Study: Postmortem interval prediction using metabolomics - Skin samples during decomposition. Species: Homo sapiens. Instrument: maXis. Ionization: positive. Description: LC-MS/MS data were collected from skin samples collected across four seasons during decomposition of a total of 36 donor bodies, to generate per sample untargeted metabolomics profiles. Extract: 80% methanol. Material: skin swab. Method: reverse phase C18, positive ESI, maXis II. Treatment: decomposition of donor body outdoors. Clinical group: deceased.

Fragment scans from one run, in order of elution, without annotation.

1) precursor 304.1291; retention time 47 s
[107.033, 29%], [110.069, 73%], [141.071, 29%], [156.079, 100%], [182.013, 42%]
[182.056, 65%], [183.052, 52%], [213.146, 35%], [235.998, 27%], [240.115, 28%]
[242.831, 32%], [253.115, 37%], [258.117, 30%], [273.182, 26%], [286.083, 40%]
[286.111, 74%], [286.139, 33%], [287.107, 51%]

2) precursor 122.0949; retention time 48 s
[103.041, 2%], [105.068, 100%], [106.068, 10%], [115.916, 3%], [122.095, 91%]

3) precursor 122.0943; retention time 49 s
[93.059, 2%], [105.032, 11%], [105.067, 78%], [106.068, 9%], [122.095, 100%]

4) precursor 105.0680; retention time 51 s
[103.033, 3%], [105.069, 100%]

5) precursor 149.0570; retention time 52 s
[98.027, 6%], [105.014, 1%], [139.107, 4%], [149.057, 100%]

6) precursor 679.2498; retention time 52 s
[191.030, 4%], [207.049, 4%], [229.130, 2%], [255.095, 4%], [257.147, 4%]
[337.100, 57%], [338.039, 3%], [338.107, 8%], [365.020, 5%], [365.063, 5%]
[365.134, 100%], [366.060, 3%], [366.145, 23%], [511.295, 3%]

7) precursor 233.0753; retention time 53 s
[204.028, 100%]

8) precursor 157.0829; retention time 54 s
[121.099, 100%]

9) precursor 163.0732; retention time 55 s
[105.315, 5%], [163.071, 100%]

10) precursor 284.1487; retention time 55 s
[105.029, 19%], [105.067, 20%], [111.073, 12%], [134.099, 20%], [139.111, 14%]
[143.029, 18%], [157.125, 12%], [186.077, 17%], [197.010, 6%], [223.214, 18%]
[224.206, 12%], [243.010, 13%], [247.240, 34%], [265.189, 11%], [266.136, 100%]
[266.257, 19%], [267.150, 15%], [284.145, 65%]

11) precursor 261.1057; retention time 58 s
[137.093, 15%], [188.057, 15%], [203.026, 15%], [214.120, 9%], [233.047, 5%]
[245.196, 6%], [261.106, 100%]

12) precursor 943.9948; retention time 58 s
[308.968, 15%], [338.102, 36%], [394.147, 14%], [486.149, 7%], [489.842, 19%]
[525.166, 23%], [552.991, 12%], [663.284, 22%], [665.913, 16%], [774.100, 11%]
[930.777, 10%], [943.997, 100%]

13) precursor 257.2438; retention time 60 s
[122.088, 18%], [157.080, 12%], [163.077, 14%], [167.172, 12%], [169.023, 15%]
[173.036, 13%], [181.141, 11%], [214.194, 19%], [221.096, 7%], [229.113, 11%]
[239.128, 19%], [240.135, 13%], [257.246, 100%]

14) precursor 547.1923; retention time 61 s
[150.061, 5%], [151.060, 5%], [162.078, 4%], [188.074, 6%], [233.082, 11%]
[246.052, 5%], [335.188, 3%], [336.955, 4%], [337.041, 3%], [337.101, 100%]
[338.039, 4%], [338.108, 31%], [339.120, 4%], [341.137, 5%], [359.099, 6%]
[365.121, 10%], [365.150, 4%], [523.780, 7%]

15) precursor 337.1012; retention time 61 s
[149.062, 2%], [189.911, 2%], [195.052, 4%], [223.090, 2%], [320.297, 3%]
[337.097, 100%]

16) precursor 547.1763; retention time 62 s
[188.021, 3%], [215.064, 9%], [233.064, 21%], [233.090, 21%], [237.106, 12%]
[259.031, 3%], [311.009, 6%], [336.968, 6%], [337.011, 20%], [337.102, 100%]
[338.051, 7%], [338.102, 32%], [339.101, 5%], [339.127, 6%], [339.214, 6%]
[366.111, 6%], [399.076, 7%], [469.047, 8%]

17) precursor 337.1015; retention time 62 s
[241.018, 4%], [250.010, 3%], [288.139, 4%], [331.221, 3%], [337.100, 100%]

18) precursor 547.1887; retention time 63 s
[204.053, 4%], [205.090, 7%], [233.036, 6%], [233.052, 7%], [233.073, 13%]
[312.251, 5%], [314.187, 5%], [337.030, 7%], [337.102, 100%], [338.043, 5%]
[338.108, 27%], [339.097, 2%], [496.289, 4%], [545.151, 7%]

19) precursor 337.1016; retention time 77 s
[295.121, 4%], [337.103, 100%]

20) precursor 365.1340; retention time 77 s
[126.100, 52%], [177.104, 76%], [181.080, 54%], [226.152, 34%], [233.078, 100%]
[243.057, 55%], [307.265, 34%], [339.212, 40%], [363.264, 64%]

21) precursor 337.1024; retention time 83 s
[217.062, 5%], [337.107, 100%]

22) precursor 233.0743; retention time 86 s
[217.112, 9%], [233.075, 100%]

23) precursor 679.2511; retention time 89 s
[150.063, 4%], [163.074, 7%], [328.220, 4%], [335.192, 3%], [337.107, 39%]
[338.066, 5%], [338.114, 16%], [339.109, 3%], [343.143, 3%], [365.044, 3%]
[365.134, 100%], [366.134, 15%], [407.994, 2%], [421.073, 4%]

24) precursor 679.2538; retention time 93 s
[164.079, 6%], [206.770, 3%], [296.863, 6%], [337.024, 5%], [337.099, 67%]
[337.712, 3%], [338.073, 4%], [338.104, 11%], [338.669, 3%], [357.154, 4%]
[361.133, 2%], [365.135, 100%], [365.955, 3%], [366.081, 8%], [366.130, 24%]
[519.160, 3%]

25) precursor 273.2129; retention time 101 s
[180.173, 98%], [221.131, 100%], [241.149, 89%]

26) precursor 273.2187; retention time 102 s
[86.094, 60%], [103.126, 100%], [142.090, 30%], [143.091, 13%], [159.102, 45%]
[228.147, 30%], [255.208, 55%], [256.183, 35%]

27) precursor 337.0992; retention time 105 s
[182.069, 6%], [276.049, 11%], [276.139, 6%], [337.103, 100%]

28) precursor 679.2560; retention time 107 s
[205.043, 6%], [271.174, 8%], [303.920, 4%], [314.244, 8%], [336.991, 3%]
[337.105, 73%], [338.052, 5%], [338.082, 3%], [338.112, 10%], [342.128, 6%]
[356.125, 7%], [364.070, 5%], [365.127, 100%], [366.142, 59%], [367.098, 7%]
[368.111, 7%], [373.123, 8%], [507.082, 5%]

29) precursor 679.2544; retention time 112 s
[243.096, 6%], [244.089, 5%], [291.077, 5%], [337.060, 5%], [337.102, 100%]
[338.054, 5%], [338.104, 15%], [339.082, 9%], [339.108, 3%], [355.097, 5%]
[361.190, 7%], [365.065, 5%], [365.128, 97%], [366.128, 24%], [367.139, 8%]
[425.197, 5%], [446.737, 4%], [493.321, 5%]

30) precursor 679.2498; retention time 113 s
[257.104, 9%], [314.151, 8%], [317.062, 5%], [336.973, 4%], [337.028, 6%]
[337.099, 100%], [338.088, 19%], [339.126, 3%], [365.077, 18%], [365.131, 97%]
[366.116, 22%], [396.060, 3%], [398.068, 7%], [464.036, 4%], [518.137, 6%]
[521.178, 4%], [624.066, 8%], [637.318, 4%]

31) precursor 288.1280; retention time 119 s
[95.060, 67%], [107.078, 31%], [110.069, 88%], [156.066, 69%], [157.068, 63%]
[198.188, 31%], [270.128, 100%], [270.156, 41%], [270.190, 52%]

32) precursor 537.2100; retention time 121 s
[95.079, 16%], [254.066, 9%], [266.230, 10%], [303.001, 11%], [303.071, 24%]
[304.063, 10%], [336.758, 18%], [337.024, 30%], [337.093, 100%], [338.029, 5%]
[338.078, 34%], [338.113, 30%], [338.709, 4%], [371.183, 19%], [486.303, 9%]
[501.186, 9%], [507.250, 5%], [537.209, 10%]

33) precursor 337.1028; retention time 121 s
[103.123, 3%], [218.126, 3%], [249.986, 2%], [265.324, 2%], [274.156, 3%]
[317.074, 2%], [337.099, 100%]

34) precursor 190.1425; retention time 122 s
[95.084, 17%], [97.063, 13%], [113.091, 11%], [172.132, 39%], [173.122, 16%]
[190.140, 100%]

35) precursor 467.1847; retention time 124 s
[86.099, 90%], [97.066, 54%], [155.067, 100%], [184.120, 100%], [205.044, 71%]
[219.055, 54%], [247.014, 43%], [253.076, 39%], [258.099, 96%], [261.117, 29%]
[295.178, 61%], [313.209, 76%], [336.983, 47%], [373.138, 59%], [401.136, 64%]
[443.457, 41%], [445.164, 46%]

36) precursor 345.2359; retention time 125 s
[86.094, 81%], [98.085, 45%], [105.006, 31%], [105.038, 26%], [153.054, 41%]
[159.076, 32%], [159.114, 56%], [160.989, 41%], [163.062, 68%], [163.080, 90%]
[164.082, 39%], [177.870, 24%], [183.063, 27%], [185.034, 46%], [185.075, 100%]
[307.129, 29%], [343.173, 29%], [343.263, 26%]

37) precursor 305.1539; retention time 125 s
[119.075, 13%], [137.060, 10%], [267.177, 5%], [286.075, 2%], [288.182, 6%]
[303.174, 5%], [305.153, 100%]

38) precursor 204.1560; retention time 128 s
[88.036, 5%], [89.037, 3%], [102.038, 6%], [102.051, 6%], [126.104, 6%]
[144.088, 2%], [144.113, 3%], [144.139, 10%], [186.145, 12%], [204.155, 100%]

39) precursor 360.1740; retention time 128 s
[105.034, 16%], [149.053, 12%], [163.070, 100%], [181.002, 15%], [181.038, 12%]
[188.096, 14%], [211.066, 17%], [232.158, 17%], [248.103, 14%], [251.183, 3%]
[260.146, 13%], [307.030, 11%], [342.145, 10%]

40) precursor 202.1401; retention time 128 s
[88.019, 11%], [88.037, 56%], [95.086, 13%], [99.040, 11%], [126.116, 4%]
[144.135, 9%], [156.141, 14%], [182.201, 5%], [185.079, 22%], [186.095, 6%]
[186.151, 27%], [202.141, 100%]

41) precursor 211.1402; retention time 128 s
[105.024, 9%], [149.029, 11%], [149.050, 16%], [149.066, 10%], [165.137, 14%]
[193.126, 38%], [211.137, 100%]

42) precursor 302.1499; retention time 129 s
[95.083, 19%], [96.056, 10%], [124.088, 15%], [125.080, 16%], [137.060, 43%]
[170.089, 40%], [171.096, 20%], [190.011, 13%], [201.111, 12%], [240.143, 6%]
[241.082, 15%], [253.082, 11%], [257.153, 21%], [285.121, 16%], [285.164, 5%]
[302.146, 100%]

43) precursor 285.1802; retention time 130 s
[127.152, 19%], [179.025, 12%], [221.167, 19%], [237.163, 16%], [243.202, 24%]
[247.235, 19%], [249.157, 20%], [268.172, 17%], [269.177, 16%], [270.959, 8%]
[271.042, 14%], [285.177, 100%]

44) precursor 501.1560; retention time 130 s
[86.097, 10%], [95.083, 8%], [165.096, 5%], [186.152, 7%], [232.047, 6%]
[240.897, 9%], [257.112, 5%], [279.128, 6%], [309.063, 7%], [322.116, 7%]
[331.092, 10%], [332.131, 7%], [365.097, 6%], [410.225, 5%], [435.203, 5%]
[481.176, 5%], [483.234, 5%], [501.155, 100%]

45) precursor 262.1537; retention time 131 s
[93.070, 75%], [170.128, 59%], [182.133, 48%], [184.126, 77%], [190.103, 43%]
[196.122, 63%], [197.126, 77%], [201.104, 37%], [202.133, 65%], [203.077, 90%]
[208.135, 73%], [209.103, 59%], [227.139, 46%], [243.142, 57%], [244.076, 72%]
[244.136, 100%], [245.074, 28%], [247.202, 18%]

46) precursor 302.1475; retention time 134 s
[105.066, 7%], [124.085, 12%], [125.077, 7%], [145.088, 11%], [170.043, 5%]
[170.092, 30%], [197.056, 4%], [225.090, 6%], [255.062, 4%], [256.110, 13%]
[256.149, 4%], [257.100, 5%], [277.028, 4%], [284.138, 11%], [284.230, 9%]
[285.172, 6%], [286.125, 4%], [302.144, 100%]

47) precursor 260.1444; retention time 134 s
[123.083, 7%], [153.091, 7%], [169.100, 5%], [182.144, 9%], [184.129, 29%]
[187.104, 8%], [187.130, 12%], [189.113, 7%], [196.125, 12%], [214.132, 28%]
[224.128, 7%], [224.172, 9%], [226.117, 6%], [226.141, 8%], [242.163, 17%]
[243.172, 5%], [244.121, 6%], [260.146, 100%]

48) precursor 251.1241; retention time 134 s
[99.031, 7%], [137.128, 14%], [174.092, 6%], [176.084, 4%], [227.020, 12%]
[232.151, 7%], [251.122, 100%]

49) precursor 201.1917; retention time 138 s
[86.087, 6%], [100.064, 6%], [103.124, 9%], [142.063, 6%], [157.119, 6%]
[184.141, 7%], [184.164, 25%], [201.193, 100%]

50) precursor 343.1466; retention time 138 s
[105.033, 22%], [149.047, 8%], [149.080, 11%], [163.073, 100%], [164.080, 10%]
[171.191, 12%], [173.132, 9%], [177.131, 11%], [221.205, 15%], [297.136, 11%]
[299.124, 9%], [327.194, 30%], [332.184, 5%], [335.127, 10%], [341.149, 14%]

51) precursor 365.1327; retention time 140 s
[105.017, 4%], [164.063, 4%], [167.059, 5%], [201.178, 5%], [205.089, 5%]
[207.073, 3%], [236.163, 4%], [257.017, 4%], [277.199, 5%], [279.205, 4%]
[302.176, 8%], [317.106, 4%], [327.219, 4%], [328.225, 5%], [363.171, 3%]
[363.230, 10%], [363.262, 4%], [365.130, 100%]

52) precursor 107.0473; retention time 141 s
[107.048, 100%]

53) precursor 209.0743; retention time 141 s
[107.049, 4%], [135.075, 5%], [148.075, 6%], [175.105, 4%], [177.038, 4%]
[179.029, 5%], [190.032, 4%], [190.085, 11%], [194.149, 2%], [209.077, 100%]

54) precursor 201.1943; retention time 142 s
[81.042, 2%], [83.054, 4%], [86.092, 2%], [87.063, 2%], [99.078, 3%]
[103.108, 2%], [103.126, 3%], [139.846, 2%], [153.092, 4%], [183.130, 3%]
[184.171, 14%], [201.194, 100%]

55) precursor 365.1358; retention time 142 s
[86.095, 6%], [105.038, 8%], [113.109, 6%], [163.055, 6%], [168.047, 7%]
[198.153, 6%], [209.070, 8%], [217.103, 10%], [221.147, 6%], [243.086, 7%]
[249.115, 6%], [279.211, 13%], [308.155, 6%], [336.113, 6%], [346.176, 6%]
[346.214, 6%], [347.140, 6%], [365.136, 100%]

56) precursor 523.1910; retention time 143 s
[145.043, 10%], [159.083, 9%], [206.119, 7%], [215.076, 8%], [227.079, 10%]
[233.072, 8%], [249.092, 7%], [260.129, 11%], [337.099, 100%], [338.061, 8%]
[338.103, 18%], [339.054, 9%], [339.163, 8%], [355.107, 7%], [365.148, 13%]
[391.116, 7%], [402.107, 6%], [421.141, 7%]

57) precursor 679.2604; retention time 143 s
[148.056, 4%], [163.006, 4%], [222.111, 4%], [223.029, 4%], [252.120, 4%]
[286.141, 5%], [292.704, 5%], [337.104, 44%], [337.977, 4%], [338.104, 10%]
[339.113, 5%], [365.085, 17%], [365.133, 100%], [366.079, 4%], [366.136, 19%]
[367.151, 8%], [418.201, 4%], [512.146, 4%]

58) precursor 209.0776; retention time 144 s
[90.054, 12%], [91.050, 19%], [105.006, 4%], [120.080, 6%], [147.080, 5%]
[148.079, 4%], [165.059, 6%], [181.054, 5%], [189.809, 8%], [190.051, 8%]
[190.081, 33%], [191.061, 4%], [191.086, 14%], [191.893, 1%], [192.072, 5%]
[209.078, 100%]

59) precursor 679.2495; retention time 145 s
[154.052, 5%], [191.063, 5%], [227.083, 7%], [231.114, 5%], [241.140, 5%]
[261.135, 4%], [263.064, 5%], [271.074, 5%], [283.110, 4%], [337.104, 64%]
[338.070, 4%], [338.100, 10%], [364.987, 5%], [365.130, 100%], [366.135, 19%]
[367.145, 4%], [471.165, 4%], [664.310, 5%]

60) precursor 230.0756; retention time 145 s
[86.066, 18%], [97.099, 14%], [116.124, 11%], [139.003, 12%], [169.078, 8%]
[173.136, 10%], [196.101, 17%], [214.164, 9%], [215.099, 13%], [230.073, 100%]

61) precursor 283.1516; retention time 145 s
[126.101, 76%], [137.062, 89%], [153.094, 76%], [159.076, 61%], [177.145, 63%]
[205.135, 39%], [209.160, 59%], [213.106, 66%], [247.204, 73%], [247.232, 51%]
[248.238, 49%], [252.114, 39%], [265.143, 100%], [266.166, 76%], [266.213, 78%]
[267.193, 93%], [275.101, 91%], [281.215, 70%]

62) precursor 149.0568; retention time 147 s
[105.023, 11%], [149.059, 100%]

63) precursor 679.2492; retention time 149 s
[180.130, 3%], [283.145, 5%], [289.168, 4%], [311.026, 5%], [331.088, 3%]
[337.041, 9%], [337.096, 50%], [338.082, 6%], [338.112, 7%], [339.090, 4%]
[362.340, 4%], [364.988, 4%], [365.130, 100%], [366.105, 11%], [366.140, 28%]
[367.134, 4%], [438.148, 4%], [543.222, 4%]

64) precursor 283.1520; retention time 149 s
[178.086, 9%], [181.053, 13%], [205.129, 8%], [220.061, 10%], [223.148, 15%]
[223.207, 14%], [247.232, 9%], [264.085, 10%], [265.128, 9%], [265.242, 9%]
[266.234, 11%], [281.092, 12%], [281.187, 15%], [283.150, 100%]

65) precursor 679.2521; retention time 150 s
[150.079, 4%], [236.274, 5%], [247.107, 4%], [271.056, 4%], [283.110, 4%]
[283.140, 5%], [291.172, 5%], [299.043, 4%], [323.887, 4%], [337.012, 6%]
[337.053, 9%], [337.102, 60%], [338.106, 11%], [339.127, 5%], [365.130, 100%]
[366.138, 22%], [367.145, 4%], [511.133, 5%]

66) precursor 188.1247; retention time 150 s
[124.108, 18%], [170.078, 10%], [170.118, 100%]

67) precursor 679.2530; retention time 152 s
[149.081, 4%], [293.141, 4%], [337.032, 6%], [337.104, 65%], [337.826, 3%]
[338.106, 12%], [339.096, 4%], [339.186, 6%], [341.204, 4%], [360.897, 4%]
[364.217, 3%], [365.131, 100%], [366.070, 5%], [366.138, 15%], [367.135, 9%]
[368.160, 5%], [541.353, 4%], [663.254, 4%]

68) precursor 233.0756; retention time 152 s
[99.076, 21%], [128.100, 16%], [149.016, 20%], [164.176, 18%], [233.075, 100%]

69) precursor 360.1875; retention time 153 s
[105.030, 23%], [131.068, 21%], [151.069, 21%], [163.072, 100%], [164.075, 17%]
[173.970, 24%], [174.049, 44%], [174.077, 43%], [182.037, 18%], [198.095, 17%]
[264.193, 20%], [289.121, 16%], [315.197, 17%], [324.151, 21%], [328.188, 16%]
[341.209, 16%], [343.193, 17%], [349.155, 21%]

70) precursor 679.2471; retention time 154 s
[201.041, 5%], [229.080, 4%], [238.124, 4%], [243.093, 8%], [252.066, 4%]
[299.048, 4%], [331.116, 4%], [337.044, 10%], [337.099, 37%], [338.110, 13%]
[365.134, 100%], [366.140, 21%], [367.117, 5%], [367.144, 6%], [466.159, 5%]
[477.183, 6%], [548.306, 4%], [676.044, 4%]

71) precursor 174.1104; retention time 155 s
[114.092, 6%], [156.103, 18%], [158.105, 2%], [174.109, 100%]

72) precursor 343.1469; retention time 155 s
[97.025, 11%], [105.027, 25%], [129.093, 14%], [163.075, 100%], [164.082, 12%]
[179.097, 12%], [181.041, 18%], [211.149, 14%], [221.116, 11%], [237.190, 11%]
[251.131, 17%], [266.991, 12%], [276.085, 13%], [278.141, 13%], [291.156, 14%]
[298.256, 11%], [305.101, 16%], [341.184, 23%]

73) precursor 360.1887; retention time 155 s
[126.087, 14%], [147.161, 11%], [156.073, 10%], [163.038, 10%], [163.073, 100%]
[164.080, 26%], [165.047, 13%], [171.102, 11%], [172.066, 13%], [174.079, 29%]
[213.123, 16%], [227.103, 10%], [240.106, 13%], [269.221, 12%], [324.210, 13%]
[326.213, 10%], [340.174, 14%], [358.227, 19%]

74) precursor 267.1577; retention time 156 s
[105.030, 15%], [141.082, 17%], [166.084, 8%], [173.115, 16%], [185.111, 9%]
[213.100, 12%], [214.061, 8%], [230.136, 12%], [231.075, 16%], [231.116, 25%]
[231.940, 6%], [247.163, 6%], [248.049, 31%], [248.168, 100%], [249.114, 20%]
[249.164, 27%], [250.136, 15%], [251.172, 11%]
